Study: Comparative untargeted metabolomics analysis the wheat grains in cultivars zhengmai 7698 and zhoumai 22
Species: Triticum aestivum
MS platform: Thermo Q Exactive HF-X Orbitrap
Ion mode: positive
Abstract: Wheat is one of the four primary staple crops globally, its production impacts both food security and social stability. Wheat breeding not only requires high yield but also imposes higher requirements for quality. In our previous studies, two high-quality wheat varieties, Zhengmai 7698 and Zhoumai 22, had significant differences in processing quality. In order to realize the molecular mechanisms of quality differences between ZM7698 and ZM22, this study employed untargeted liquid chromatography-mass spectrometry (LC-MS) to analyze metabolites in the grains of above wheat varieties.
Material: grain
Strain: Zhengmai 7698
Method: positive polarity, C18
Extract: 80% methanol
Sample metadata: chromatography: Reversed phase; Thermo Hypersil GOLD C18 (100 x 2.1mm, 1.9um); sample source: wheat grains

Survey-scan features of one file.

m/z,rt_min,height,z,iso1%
369.2679,11.74,4.0e6,-,-
586.1753,11.74,3.6e6,2,48
248.9396,11.75,7.6e6,-,-
218.9491,11.75,6.2e6,-,-
226.9994,11.75,4.0e6,-,-
218.9108,11.75,4.0e6,-,-
321.2104,11.75,3.6e6,-,-
522.8322,11.75,3.5e6,-,-
653.4532,11.76,2.0e7,-,-
873.4802,11.76,1.8e7,-,-
411.7696,11.76,1.0e7,1,17
204.9700,11.76,6.3e6,-,-
378.8953,11.76,5.0e6,-,-
116.9938,11.76,4.8e6,-,-
651.5078,11.76,3.5e6,-,-
699.4504,11.76,3.3e6,-,-
167.0591,11.77,1.5e7,-,-
333.2369,11.77,8.6e6,2,42
527.3411,11.77,8.5e6,1,38
250.9751,11.77,4.8e6,-,-
498.2843,11.77,3.5e6,-,-
491.2200,11.78,2.1e7,2,57
168.0307,11.78,1.2e7,-,-
563.1725,11.78,4.6e6,-,-
406.7478,11.78,3.8e6,-,-
293.9456,11.78,3.6e6,-,-
480.7287,11.78,3.6e6,-,-
490.2121,11.78,3.3e6,-,-
464.7486,11.79,2.3e7,2,47
411.3622,11.79,2.1e7,1,35
449.3182,11.79,1.7e7,1,34
521.1963,11.79,1.4e7,2,48
432.7221,11.79,8.3e6,2,48
533.1962,11.79,6.9e6,2,61
665.4755,11.79,4.8e6,-,-
149.0191,11.80,2.6e7,-,-
149.0060,11.80,2.3e7,-,-
116.9910,11.80,1.9e7,-,-
897.4801,11.80,9.1e6,-,-
246.9319,11.80,6.3e6,-,-
412.2714,11.80,5.8e6,2,30
559.3672,11.80,5.4e6,1,39
522.2012,11.80,3.6e6,-,-
246.9591,11.80,3.5e6,-,-
221.5995,11.80,3.3e6,-,-
392.8741,11.81,7.9e6,-,-
292.9471,11.81,6.2e6,-,-
117.0094,11.81,5.6e6,-,-
266.9095,11.81,4.7e6,-,-
116.9631,11.81,4.6e6,-,-
472.7345,11.81,3.3e6,-,-
149.0205,11.82,1.7e7,-,-
116.9919,11.82,1.3e7,-,-
529.7271,11.82,7.0e6,-,-
149.0464,11.82,6.3e6,-,-
490.8060,11.82,6.0e6,-,-
149.0302,11.83,5.2e6,-,-
164.9810,11.85,6.3e6,-,-
181.0347,11.85,4.7e6,-,-
117.0001,11.85,3.7e6,-,-
298.9370,11.85,3.5e6,-,-
214.9899,11.86,1.8e7,-,-
138.9834,11.86,9.3e6,-,-
344.9478,11.86,9.0e6,-,-
116.9974,11.86,6.3e6,-,-
171.0098,11.86,5.1e6,-,-
233.0006,11.86,4.1e6,-,-
252.8876,11.86,3.9e6,-,-
234.9582,11.86,3.5e6,-,-
268.9411,11.87,1.5e7,-,-
247.0164,11.87,1.4e7,-,-
284.9137,11.87,1.2e7,-,-
154.9557,11.87,8.4e6,-,-
236.9152,11.87,6.7e6,-,-
166.0025,11.87,6.2e6,-,-
270.9385,11.87,5.4e6,-,-
295.9602,11.87,4.8e6,-,-
286.9107,11.87,4.4e6,-,-
312.9218,11.87,3.9e6,-,-
366.8736,11.87,3.9e6,-,-
140.9802,11.87,3.6e6,-,-
398.8991,11.87,3.5e6,-,-
184.9793,11.87,3.3e6,-,-
149.0188,11.95,1.5e7,-,-
